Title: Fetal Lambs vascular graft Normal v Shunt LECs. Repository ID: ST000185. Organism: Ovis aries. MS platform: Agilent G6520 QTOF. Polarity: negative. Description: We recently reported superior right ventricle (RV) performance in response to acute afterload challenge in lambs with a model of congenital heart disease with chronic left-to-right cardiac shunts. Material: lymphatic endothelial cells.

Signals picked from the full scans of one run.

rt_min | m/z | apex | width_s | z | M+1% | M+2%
3.37 | 242.220 | 2.5e3 | 18 | - | - | -
3.37 | 290.997 | 2.3e3 | 8 | - | - | -
3.37 | 229.145 | 2.0e3 | 18 | - | - | -
3.37 | 302.989 | 2.0e3 | 46 | - | - | -
3.39 | 254.220 | 4.5e3 | 17 | - | - | -
3.39 | 332.123 | 1.8e3 | 10 | - | - | -
3.39 | 207.136 | 1.7e3 | 34 | - | - | -
3.41 | 399.218 | 4.0e3 | 15 | 1 | 26 | -
3.41 | 466.181 | 1.9e3 | 20 | - | - | -
3.41 | 978.978 | 1.8e3 | 115 | - | - | -
3.41 | 294.117 | 1.5e3 | 17 | - | - | -
3.41 | 483.178 | 1.4e3 | 20 | - | - | -
3.41 | 321.236 | 1.4e3 | 12 | - | - | -
3.42 | 235.007 | 4.5e3 | 6 | - | - | -
3.42 | 298.245 | 3.9e3 | 20 | - | - | -
3.44 | 213.185 | 4.4e3 | 20 | 1 | 18 | -
3.44 | 291.197 | 2.3e3 | 9 | - | - | -
3.44 | 210.076 | 1.8e3 | 17 | - | - | -
3.46 | 283.159 | 3.5e3 | 19 | - | - | -
3.46 | 361.235 | 2.6e3 | 5 | - | - | -
3.46 | 263.037 | 2.5e3 | 17 | - | - | -
3.46 | 325.189 | 2.4e3 | 21 | - | - | -
3.46 | 234.041 | 1.6e3 | 77 | - | - | -
3.46 | 329.150 | 1.5e3 | 19 | - | - | -
3.46 | 304.989 | 1.4e3 | 5 | - | - | -
3.47 | 249.018 | 5.1e3 | 13 | - | - | -
3.47 | 342.157 | 2.2e3 | 24 | - | - | -
3.47 | 244.201 | 1.4e3 | 15 | - | - | -
3.47 | 473.232 | 1.4e3 | 21 | - | - | -
3.49 | 221.154 | 4.1e3 | 14 | - | - | -
3.49 | 351.129 | 4.0e3 | 17 | - | - | -
3.49 | 121.035 | 2.3e3 | 34 | - | - | -
3.49 | 295.129 | 1.8e3 | 8 | - | - | -
3.49 | 313.236 | 1.7e3 | 8 | - | - | -
3.49 | 357.176 | 1.6e3 | 12 | - | - | -
3.51 | 265.176 | 4.5e3 | 20 | - | - | -
3.51 | 185.153 | 4.0e3 | 19 | - | - | -
3.51 | 220.146 | 2.5e3 | 14 | - | - | -
3.51 | 414.144 | 2.2e3 | 21 | - | - | -
3.52 | 217.008 | 5.0e3 | 70 | - | - | -
3.52 | 236.103 | 3.6e3 | 14 | - | - | -
3.52 | 150.054 | 3.5e3 | 45 | - | - | -
3.52 | 483.291 | 2.4e3 | 25 | - | - | -
3.52 | 267.174 | 2.3e3 | 6 | - | - | -
3.52 | 355.152 | 2.1e3 | 13 | - | - | -
3.52 | 225.077 | 1.7e3 | 11 | - | - | -
3.52 | 370.132 | 1.6e3 | 9 | - | - | -
3.52 | 304.988 | 1.6e3 | 41 | - | - | -
3.54 | 235.011 | 4.7e3 | 10 | - | - | -
3.54 | 152.043 | 2.0e3 | 26 | - | - | -
3.54 | 203.004 | 1.6e3 | 9 | - | - | -
3.56 | 434.333 | 3.2e3 | 22 | 1 | 31 | -
3.56 | 309.172 | 2.3e3 | 6 | - | - | -
3.56 | 287.219 | 2.1e3 | 26 | - | - | -
3.56 | 226.019 | 1.6e3 | 10 | - | - | -
3.56 | 339.111 | 1.6e3 | 36 | - | - | -
3.57 | 215.030 | 3.5e3 | 16 | - | - | -
3.57 | 263.035 | 3.1e3 | 62 | - | - | -
3.57 | 361.238 | 2.6e3 | 18 | - | - | -
3.57 | 143.034 | 2.3e3 | 84 | - | - | -
3.57 | 371.146 | 1.9e3 | 19 | - | - | -
3.59 | 482.293 | 5.2e3 | 22 | - | - | -
3.59 | 285.114 | 2.1e3 | 7 | - | - | -
3.59 | 192.880 | 1.6e3 | 44 | - | - | -
3.59 | 413.193 | 1.5e3 | 21 | - | - | -
3.59 | 408.862 | 1.4e3 | 22 | - | - | -
3.61 | 315.250 | 3.3e3 | 16 | - | - | -
3.61 | 335.222 | 2.4e3 | 20 | - | - | -
3.61 | 235.177 | 1.5e3 | 37 | - | - | -
3.62 | 201.116 | 2.0e3 | 10 | - | - | -
3.62 | 319.114 | 1.7e3 | 22 | - | - | -
3.62 | 613.391 | 1.6e3 | 21 | - | - | -
3.64 | 349.002 | 5.0e3 | 12 | 1 | 26 | 16
3.64 | 366.110 | 4.8e3 | 31 | - | - | -
3.64 | 368.118 | 4.3e3 | 53 | - | - | -
3.64 | 317.141 | 4.2e3 | 36 | - | - | -
3.64 | 346.148 | 3.5e3 | 16 | - | - | -
3.64 | 351.134 | 2.7e3 | 9 | - | - | -
3.64 | 115.064 | 2.2e3 | 10 | - | - | -
3.64 | 1151.707 | 1.5e3 | 20 | 1 | 70 | -
3.64 | 330.124 | 1.4e3 | 9 | - | - | -
3.64 | 254.900 | 1.4e3 | 32 | - | - | -
3.66 | 316.116 | 4.3e3 | 94 | - | - | -
3.66 | 173.104 | 2.7e3 | 17 | - | - | -
3.66 | 152.039 | 2.4e3 | 14 | - | - | -
3.66 | 204.064 | 2.3e3 | 25 | - | - | -
3.66 | 335.108 | 1.6e3 | 14 | - | - | -
3.67 | 421.176 | 3.1e3 | 28 | - | - | -
3.67 | 243.066 | 2.6e3 | 24 | - | - | -
3.67 | 227.102 | 2.6e3 | 24 | - | - | -
3.67 | 212.088 | 1.9e3 | 60 | - | - | -
3.69 | 301.115 | 2.0e3 | 16 | - | - | -
3.69 | 201.112 | 2.0e3 | 18 | - | - | -
3.71 | 243.174 | 3.8e3 | 17 | - | - | -
3.71 | 287.105 | 2.6e3 | 20 | - | - | -
3.71 | 188.989 | 2.5e3 | 12 | - | - | -
3.71 | 213.015 | 1.4e3 | 9 | - | - | -
3.72 | 371.141 | 1.9e3 | 12 | - | - | -
3.72 | 304.135 | 1.5e3 | 34 | - | - | -
3.74 | 249.021 | 4.6e3 | 44 | - | - | -
3.76 | 599.318 | 4.0e3 | 16 | 1 | 40 | -
3.76 | 193.029 | 2.4e3 | 19 | - | - | -
3.76 | 254.127 | 2.2e3 | 16 | - | - | -
3.76 | 478.145 | 1.6e3 | 10 | - | - | -
3.76 | 491.189 | 1.6e3 | 14 | - | - | -
3.77 | 125.024 | 5.1e3 | 21 | - | - | -
3.77 | 329.236 | 2.1e3 | 21 | - | - | -
3.79 | 517.186 | 2.0e3 | 22 | - | - | -
3.79 | 535.083 | 1.8e3 | 11 | - | - | -
3.79 | 528.201 | 1.8e3 | 12 | - | - | -
3.79 | 333.008 | 1.7e3 | 12 | - | - | -
3.79 | 519.182 | 1.6e3 | 18 | - | - | -
3.81 | 465.156 | 5.4e3 | 13 | 1 | 27 | -
3.81 | 494.173 | 4.4e3 | 16 | 1 | 39 | -
3.81 | 98.025 | 1.8e3 | 14 | - | - | -
3.81 | 649.226 | 1.7e3 | 14 | 1 | 41 | -
3.81 | 389.115 | 1.7e3 | 10 | - | - | -
3.81 | 365.065 | 1.6e3 | 9 | - | - | -
3.82 | 460.179 | 5.1e3 | 18 | 1 | 33 | -
3.82 | 619.281 | 1.8e3 | 13 | - | - | -
3.82 | 353.232 | 1.6e3 | 21 | - | - | -
3.82 | 345.081 | 1.6e3 | 13 | - | - | -
3.84 | 343.092 | 2.8e3 | 11 | - | - | -
3.84 | 234.094 | 2.3e3 | 7 | - | - | -
3.84 | 462.155 | 1.7e3 | 11 | - | - | -
3.84 | 189.105 | 1.4e3 | 8 | - | - | -
3.86 | 312.163 | 1.8e3 | 24 | - | - | -
3.86 | 137.072 | 1.6e3 | 14 | - | - | -
3.87 | 145.087 | 2.1e3 | 15 | - | - | -
3.87 | 159.103 | 2.1e3 | 26 | - | - | -
3.89 | 285.113 | 2.0e3 | 8 | - | - | -
3.89 | 371.120 | 2.0e3 | 5 | - | - | -
3.89 | 305.219 | 1.7e3 | 15 | - | - | -
3.91 | 115.053 | 3.0e3 | 5 | - | - | -
3.91 | 61.989 | 2.8e3 | 10 | - | - | -
3.91 | 401.117 | 1.6e3 | 20 | - | - | -
3.91 | 227.134 | 1.6e3 | 7 | - | - | -
3.92 | 311.158 | 2.4e3 | 23 | - | - | -
3.94 | 786.528 | 4.7e3 | 18 | - | - | -
3.94 | 173.113 | 2.6e3 | 9 | - | - | -
3.94 | 328.117 | 2.2e3 | 15 | - | - | -
3.94 | 121.032 | 1.5e3 | 6 | - | - | -
3.96 | 157.084 | 2.1e3 | 14 | - | - | -
3.97 | 283.161 | 2.3e3 | 28 | - | - | -
3.97 | 285.116 | 2.1e3 | 41 | - | - | -
3.99 | 787.532 | 2.3e3 | 18 | - | - | -
3.99 | 366.112 | 2.2e3 | 17 | - | - | -
4.01 | 115.071 | 4.1e3 | 6 | - | - | -
4.01 | 212.090 | 2.2e3 | 35 | - | - | -
4.02 | 270.151 | 1.8e3 | 14 | - | - | -
4.02 | 149.051 | 1.7e3 | 7 | - | - | -
4.06 | 202.992 | 1.7e3 | 13 | - | - | -
4.09 | 138.020 | 3.0e3 | 25 | - | - | -
4.09 | 483.170 | 2.5e3 | 33 | 1 | 44 | -
4.09 | 500.185 | 2.2e3 | 15 | - | - | -
4.09 | 1030.006 | 2.1e3 | 10 | - | - | -
4.09 | 522.167 | 1.4e3 | 16 | - | - | -
4.11 | 236.092 | 3.9e3 | 14 | - | - | -
4.11 | 374.151 | 3.2e3 | 8 | - | - | -
4.11 | 115.067 | 2.4e3 | 8 | - | - | -
4.11 | 345.133 | 2.2e3 | 14 | - | - | -
4.11 | 201.117 | 1.6e3 | 23 | - | - | -
4.11 | 136.872 | 1.5e3 | 45 | - | - | -
4.12 | 204.082 | 2.4e3 | 9 | - | - | -
4.14 | 331.126 | 2.8e3 | 17 | - | - | -
4.14 | 225.066 | 2.0e3 | 21 | - | - | -
4.14 | 514.283 | 1.6e3 | 14 | - | - | -
4.14 | 449.170 | 1.4e3 | 16 | - | - | -
4.16 | 74.025 | 4.9e3 | 13 | - | - | -
4.16 | 214.049 | 3.5e3 | 12 | - | - | -
4.16 | 368.124 | 1.9e3 | 5 | - | - | -
4.17 | 319.106 | 1.5e3 | 11 | - | - | -
4.21 | 158.082 | 2.9e3 | 21 | - | - | -
4.21 | 182.065 | 2.7e3 | 16 | - | - | -
4.21 | 449.311 | 2.5e3 | 17 | 1 | 31 | -
4.21 | 199.169 | 1.4e3 | 36 | - | - | -
4.21 | 383.142 | 1.4e3 | 30 | - | - | -
4.24 | 187.130 | 2.5e3 | 11 | - | - | -
4.24 | 228.160 | 1.9e3 | 14 | - | - | -
4.25 | 182.060 | 2.8e3 | 11 | - | - | -
4.25 | 204.081 | 2.6e3 | 23 | - | - | -
4.25 | 234.042 | 2.3e3 | 25 | - | - | -
4.25 | 243.063 | 2.3e3 | 39 | - | - | -
4.25 | 138.053 | 1.9e3 | 30 | - | - | -
4.25 | 374.156 | 1.7e3 | 5 | - | - | -
4.25 | 220.064 | 1.6e3 | 13 | - | - | -
4.25 | 302.100 | 1.5e3 | 43 | - | - | -
4.25 | 222.029 | 1.4e3 | 30 | - | - | -
4.27 | 241.118 | 4.6e3 | 18 | - | - | -
4.27 | 170.080 | 2.4e3 | 19 | - | - | -
4.30 | 201.032 | 4.6e3 | 37 | - | - | -
4.30 | 192.996 | 4.3e3 | 47 | - | - | -
4.32 | 318.113 | 3.3e3 | 38 | - | - | -
4.32 | 275.103 | 2.2e3 | 16 | - | - | -
4.32 | 372.139 | 2.1e3 | 8 | - | - | -
4.32 | 243.171 | 1.5e3 | 8 | - | - | -
4.32 | 317.127 | 1.4e3 | 8 | - | - | -
4.32 | 358.127 | 1.4e3 | 32 | - | - | -
4.34 | 188.093 | 3.9e3 | 15 | - | - | -
4.34 | 217.005 | 3.8e3 | 5 | - | - | -
4.34 | 115.067 | 2.0e3 | 14 | - | - | -
4.35 | 242.012 | 2.7e3 | 19 | - | - | -
4.35 | 248.973 | 2.5e3 | 19 | - | - | -
4.35 | 344.134 | 2.1e3 | 13 | - | - | -
4.35 | 152.043 | 1.6e3 | 41 | - | - | -
4.37 | 310.133 | 2.4e3 | 8 | - | - | -
4.37 | 227.996 | 2.1e3 | 15 | - | - | -
4.37 | 311.157 | 1.4e3 | 7 | - | - | -
4.39 | 271.107 | 3.6e3 | 35 | - | - | -
4.40 | 178.050 | 5.0e3 | 17 | - | - | -
4.44 | 297.139 | 2.2e3 | 26 | - | - | -
4.44 | 499.290 | 1.9e3 | 29 | - | - | -
4.45 | 118.068 | 5.0e3 | 13 | - | - | -
4.45 | 227.103 | 3.0e3 | 19 | - | - | -
4.45 | 297.135 | 1.8e3 | 14 | - | - | -
4.47 | 327.140 | 3.0e3 | 13 | - | - | -
4.49 | 336.249 | 3.5e3 | 17 | - | - | -
4.49 | 217.005 | 3.3e3 | 13 | - | - | -
4.49 | 183.020 | 1.5e3 | 10 | - | - | -
4.50 | 371.134 | 3.6e3 | 26 | - | - | -
4.50 | 372.142 | 1.8e3 | 6 | - | - | -
4.50 | 135.032 | 1.8e3 | 23 | - | - | -
4.50 | 300.100 | 1.6e3 | 9 | - | - | -
4.52 | 329.088 | 4.2e3 | 4 | - | - | -
4.54 | 147.054 | 5.0e3 | 9 | - | - | -
4.54 | 394.228 | 4.9e3 | 4 | - | - | -
4.54 | 109.040 | 3.2e3 | 15 | - | - | -
4.54 | 174.087 | 2.7e3 | 21 | - | - | -
4.54 | 230.136 | 1.9e3 | 8 | - | - | -
4.54 | 115.063 | 1.6e3 | 9 | - | - | -
4.55 | 347.108 | 2.4e3 | 12 | - | - | -
4.55 | 325.123 | 2.2e3 | 7 | - | - | -
4.55 | 497.141 | 2.0e3 | 7 | - | - | -
4.55 | 643.212 | 1.9e3 | 7 | - | - | -
4.57 | 360.117 | 2.5e3 | 7 | - | - | -
4.59 | 332.122 | 5.1e3 | 8 | - | - | -
4.59 | 357.078 | 4.0e3 | 7 | - | - | -
4.59 | 230.039 | 3.7e3 | 5 | - | - | -
4.60 | 286.106 | 5.2e3 | 8 | - | - | -
4.60 | 269.141 | 4.5e3 | 7 | - | - | -
4.60 | 168.064 | 4.3e3 | 9 | - | - | -
4.60 | 253.116 | 4.0e3 | 8 | - | - | -
4.60 | 591.228 | 3.1e3 | 5 | - | - | -
4.60 | 328.143 | 3.1e3 | 19 | - | - | -
4.60 | 319.119 | 1.9e3 | 9 | - | - | -
4.60 | 254.900 | 1.5e3 | 36 | - | - | -
4.62 | 533.247 | 4.9e3 | 6 | - | - | -
4.62 | 238.067 | 3.7e3 | 9 | - | - | -
4.62 | 491.168 | 3.2e3 | 7 | - | - | -
4.62 | 287.104 | 2.7e3 | 6 | - | - | -
4.62 | 182.047 | 2.6e3 | 17 | - | - | -
4.62 | 447.169 | 2.5e3 | 7 | - | - | -
4.62 | 268.112 | 1.7e3 | 9 | - | - | -
4.64 | 462.175 | 4.9e3 | 6 | - | - | -
4.64 | 225.061 | 3.0e3 | 11 | - | - | -
4.64 | 320.068 | 2.5e3 | 6 | - | - | -
4.64 | 514.151 | 2.2e3 | 5 | - | - | -
4.64 | 601.232 | 2.1e3 | 4 | - | - | -
4.64 | 338.130 | 2.0e3 | 11 | - | - | -
4.64 | 252.046 | 1.8e3 | 6 | - | - | -
4.64 | 256.232 | 1.5e3 | 6 | - | - | -
4.65 | 476.188 | 5.0e3 | 6 | - | - | -
4.65 | 505.179 | 3.7e3 | 4 | - | - | -
4.65 | 558.189 | 3.7e3 | 8 | - | - | -
4.65 | 232.057 | 3.7e3 | 12 | - | - | -
4.65 | 528.162 | 3.0e3 | 8 | - | - | -
4.65 | 544.175 | 2.6e3 | 6 | - | - | -
4.65 | 342.077 | 2.2e3 | 12 | - | - | -
4.65 | 587.185 | 2.1e3 | 6 | - | - | -
4.65 | 215.033 | 2.0e3 | 9 | - | - | -
4.65 | 463.091 | 1.9e3 | 7 | - | - | -
4.65 | 390.112 | 1.7e3 | 8 | - | - | -
4.67 | 334.048 | 4.6e3 | 11 | - | - | -
4.67 | 434.109 | 4.2e3 | 7 | - | - | -
4.67 | 196.059 | 3.3e3 | 20 | - | - | -
4.67 | 598.116 | 2.8e3 | 8 | - | - | -
4.67 | 126.005 | 1.9e3 | 16 | - | - | -
4.67 | 618.032 | 1.5e3 | 7 | - | - | -
4.69 | 295.051 | 4.7e3 | 17 | - | - | -
4.69 | 530.127 | 4.7e3 | 10 | - | - | -
4.69 | 583.137 | 4.5e3 | 10 | - | - | -
4.69 | 395.105 | 3.3e3 | 13 | - | - | -
4.69 | 212.085 | 2.9e3 | 12 | - | - | -
4.69 | 680.118 | 2.2e3 | 5 | - | - | -
4.69 | 566.058 | 2.1e3 | 9 | - | - | -
4.69 | 539.095 | 2.0e3 | 9 | - | - | -
4.70 | 498.051 | 4.3e3 | 10 | - | - | -
4.70 | 331.041 | 4.2e3 | 6 | - | - | -
4.70 | 471.112 | 4.1e3 | 13 | - | - | -
4.70 | 569.123 | 3.6e3 | 11 | - | - | -
4.70 | 651.126 | 2.9e3 | 8 | - | - | -
4.70 | 553.110 | 2.7e3 | 16 | - | - | -
4.70 | 200.064 | 2.7e3 | 9 | - | - | -
4.70 | 662.058 | 2.5e3 | 16 | - | - | -
4.70 | 484.061 | 2.5e3 | 8 | - | - | -
4.70 | 744.054 | 2.4e3 | 11 | - | - | -
4.70 | 747.137 | 2.3e3 | 11 | - | - | -
4.70 | 733.123 | 2.0e3 | 5 | - | - | -
4.70 | 227.197 | 2.0e3 | 15 | - | - | -
4.70 | 762.118 | 2.0e3 | 5 | - | - | -
4.70 | 560.972 | 2.0e3 | 5 | - | - | -
4.70 | 844.113 | 1.8e3 | 4 | - | - | -
4.70 | 328.075 | 1.8e3 | 12 | - | - | -
4.70 | 364.073 | 1.6e3 | 6 | - | - | -
4.70 | 246.980 | 1.5e3 | 18 | - | - | -
4.70 | 1042.036 | 1.4e3 | 6 | - | - | -
4.72 | 112.986 | 4.0e3 | 15 | - | - | -
4.72 | 276.991 | 3.9e3 | 14 | - | - | -
4.72 | 580.054 | 3.1e3 | 13 | - | - | -
4.72 | 694.131 | 2.7e3 | 4 | - | - | -
4.72 | 513.063 | 2.3e3 | 7 | - | - | -
4.72 | 410.075 | 2.2e3 | 14 | - | - | -
4.72 | 908.047 | 2.0e3 | 13 | - | - | -
4.72 | 481.028 | 2.0e3 | 12 | - | - | -
4.72 | 635.099 | 2.0e3 | 7 | - | - | -
4.72 | 492.075 | 1.9e3 | 12 | - | - | -
4.72 | 324.020 | 1.8e3 | 15 | - | - | -
4.72 | 780.026 | 1.8e3 | 10 | - | - | -
4.72 | 854.078 | 1.8e3 | 11 | - | - | -
4.72 | 985.008 | 1.8e3 | 7 | - | - | -
4.72 | 468.039 | 1.6e3 | 10 | - | - | -
4.72 | 826.048 | 1.4e3 | 9 | - | - | -
4.72 | 545.092 | 1.4e3 | 6 | - | - | -
4.74 | 676.072 | 5.1e3 | 12 | - | - | -
4.74 | 413.047 | 4.8e3 | 14 | - | - | -
4.74 | 612.129 | 3.9e3 | 8 | - | - | -
4.74 | 687.004 | 3.4e3 | 15 | - | - | -
4.74 | 170.044 | 3.4e3 | 19 | - | - | -
4.74 | 705.065 | 3.4e3 | 15 | - | - | -
4.74 | 488.027 | 3.1e3 | 14 | - | - | -
4.74 | 477.104 | 3.0e3 | 16 | - | - | -
4.74 | 665.133 | 2.8e3 | 11 | - | - | -
4.74 | 559.109 | 2.7e3 | 11 | - | - | -
4.74 | 222.028 | 2.3e3 | 21 | - | - | -
4.74 | 642.976 | 2.0e3 | 6 | - | - | -
4.74 | 194.989 | 1.8e3 | 10 | - | - | -
4.74 | 700.038 | 1.5e3 | 7 | - | - | -
4.74 | 276.083 | 1.5e3 | 9 | - | - | -
4.74 | 262.068 | 1.4e3 | 12 | - | - | -
4.75 | 338.035 | 5.5e3 | 15 | - | - | -
4.75 | 541.060 | 5.5e3 | 10 | - | - | -
4.75 | 445.075 | 4.6e3 | 8 | - | - | -
4.75 | 605.000 | 4.5e3 | 15 | - | - | -
4.75 | 772.087 | 4.1e3 | 14 | - | - | -
4.75 | 758.070 | 3.8e3 | 13 | - | - | -
4.75 | 623.064 | 3.6e3 | 13 | - | - | -
4.75 | 638.081 | 3.4e3 | 11 | - | - | -
4.75 | 406.022 | 3.4e3 | 16 | - | - | -
4.75 | 495.045 | 3.4e3 | 11 | - | - | -
4.75 | 399.032 | 2.9e3 | 17 | - | - | -
4.75 | 460.068 | 2.8e3 | 14 | - | - | -
4.75 | 787.065 | 2.6e3 | 9 | - | - | -
4.75 | 776.128 | 2.4e3 | 10 | - | - | -
4.75 | 641.110 | 2.2e3 | 9 | - | - | -
4.75 | 517.019 | 2.1e3 | 12 | - | - | -
4.75 | 424.079 | 1.9e3 | 12 | - | - | -
4.75 | 595.063 | 1.9e3 | 8 | - | - | -
4.75 | 840.066 | 1.9e3 | 9 | - | - | -
4.75 | 802.073 | 1.8e3 | 10 | - | - | -
4.75 | 563.035 | 1.7e3 | 16 | - | - | -
4.75 | 659.047 | 1.6e3 | 6 | - | - | -
4.75 | 714.045 | 1.5e3 | 9 | - | - | -
4.75 | 478.969 | 1.5e3 | 6 | - | - | -
4.75 | 782.028 | 1.5e3 | 8 | - | - | -
4.77 | 637.082 | 5.1e3 | 16 | - | - | -
4.77 | 719.082 | 4.6e3 | 15 | - | - | -
4.77 | 363.076 | 4.3e3 | 7 | - | - | -
4.77 | 242.966 | 3.5e3 | 31 | - | - | -
4.77 | 574.991 | 2.9e3 | 13 | - | - | -
4.77 | 143.021 | 2.6e3 | 17 | - | - | -
4.77 | 694.123 | 2.3e3 | 6 | - | - | -
4.77 | 734.037 | 1.9e3 | 9 | - | - | -
4.77 | 375.001 | 1.6e3 | 14 | - | - | -
4.77 | 867.005 | 1.6e3 | 6 | - | - | -
4.77 | 894.021 | 1.4e3 | 6 | - | - | -
4.77 | 539.004 | 1.4e3 | 5 | - | - | -
4.79 | 556.089 | 4.1e3 | 14 | - | - | -
4.79 | 666.052 | 3.4e3 | 11 | - | - | -
4.79 | 410.984 | 3.0e3 | 17 | - | - | -
4.79 | 509.006 | 2.7e3 | 14 | - | - | -
4.79 | 748.056 | 2.4e3 | 9 | - | - | -
4.79 | 570.033 | 2.2e3 | 12 | - | - | -
4.79 | 181.966 | 2.1e3 | 13 | - | - | -
4.79 | 181.009 | 2.1e3 | 17 | - | - | -
4.79 | 504.055 | 2.0e3 | 8 | - | - | -
4.79 | 328.981 | 1.9e3 | 17 | - | - | -
4.79 | 230.055 | 1.9e3 | 8 | - | - | -
4.79 | 730.043 | 1.5e3 | 9 | - | - | -
4.80 | 345.012 | 5.4e3 | 18 | - | - | -
4.80 | 449.030 | 5.3e3 | 10 | - | - | -
4.80 | 996.007 | 3.5e3 | 30 | - | - | -
4.80 | 503.076 | 3.0e3 | 13 | - | - | -
4.80 | 514.966 | 2.9e3 | 6 | - | - | -
4.80 | 202.043 | 2.6e3 | 9 | - | - | -
4.80 | 378.067 | 2.3e3 | 8 | - | - | -
4.80 | 681.022 | 2.2e3 | 13 | - | - | -
4.80 | 307.013 | 2.1e3 | 11 | - | - | -
4.80 | 396.969 | 1.7e3 | 17 | - | - | -
4.80 | 334.950 | 1.6e3 | 13 | - | - | -
4.82 | 502.044 | 5.0e3 | 13 | - | - | -
